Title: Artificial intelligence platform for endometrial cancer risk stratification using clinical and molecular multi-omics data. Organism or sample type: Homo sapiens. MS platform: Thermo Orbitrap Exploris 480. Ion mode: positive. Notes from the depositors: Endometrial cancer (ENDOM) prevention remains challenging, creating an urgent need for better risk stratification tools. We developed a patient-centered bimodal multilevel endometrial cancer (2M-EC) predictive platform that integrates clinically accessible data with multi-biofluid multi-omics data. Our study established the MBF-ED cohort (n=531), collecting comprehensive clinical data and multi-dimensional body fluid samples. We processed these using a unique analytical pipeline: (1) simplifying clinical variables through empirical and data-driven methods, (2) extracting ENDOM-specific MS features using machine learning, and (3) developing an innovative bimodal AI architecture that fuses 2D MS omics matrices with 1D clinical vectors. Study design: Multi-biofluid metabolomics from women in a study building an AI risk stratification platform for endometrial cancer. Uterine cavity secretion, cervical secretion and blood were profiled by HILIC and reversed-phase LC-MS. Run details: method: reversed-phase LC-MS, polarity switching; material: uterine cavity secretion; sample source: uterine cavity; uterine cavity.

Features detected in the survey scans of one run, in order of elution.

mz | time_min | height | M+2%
666.984 | 5.72 | 6.7e5 | -
297.254 | 5.73 | 6.1e6 | -
319.235 | 5.73 | 1.4e6 | -
355.306 | 5.73 | 9.4e5 | -
1039.050 | 5.74 | 4.9e6 | -
930.011 | 5.74 | 4.0e6 | -
831.441 | 5.74 | 3.5e6 | -
831.241 | 5.74 | 3.5e6 | -
1039.551 | 5.74 | 2.5e6 | -
1038.548 | 5.74 | 1.7e6 | -
228.150 | 5.74 | 1.6e6 | -
831.841 | 5.74 | 1.6e6 | -
681.276 | 5.74 | 1.4e6 | -
268.225 | 5.74 | 1.0e6 | -
729.200 | 5.74 | 6.8e5 | -
233.105 | 5.74 | 6.7e5 | -
290.269 | 5.74 | 6.6e5 | -
1038.799 | 5.75 | 3.9e6 | -
332.243 | 5.75 | 1.6e6 | -
729.400 | 5.75 | 1.4e6 | -
911.498 | 5.75 | 1.3e6 | -
211.094 | 5.75 | 1.2e6 | -
831.040 | 5.75 | 1.2e6 | -
1044.796 | 5.75 | 1.1e6 | -
729.600 | 5.75 | 9.5e5 | -
620.343 | 5.75 | 9.0e5 | -
740.915 | 5.75 | 8.8e5 | -
1044.545 | 5.75 | 7.9e5 | -
822.446 | 5.75 | 7.7e5 | -
303.120 | 5.75 | 7.4e5 | -
314.179 | 5.75 | 7.4e5 | -
703.258 | 5.75 | 6.7e5 | -
941.001 | 5.75 | 6.5e5 | -
1047.043 | 5.76 | 3.9e6 | -
831.642 | 5.76 | 3.6e6 | -
353.186 | 5.76 | 2.9e6 | -
1046.542 | 5.76 | 1.4e6 | -
838.436 | 5.76 | 1.3e6 | -
837.434 | 5.76 | 1.1e6 | -
754.626 | 5.76 | 8.4e5 | -
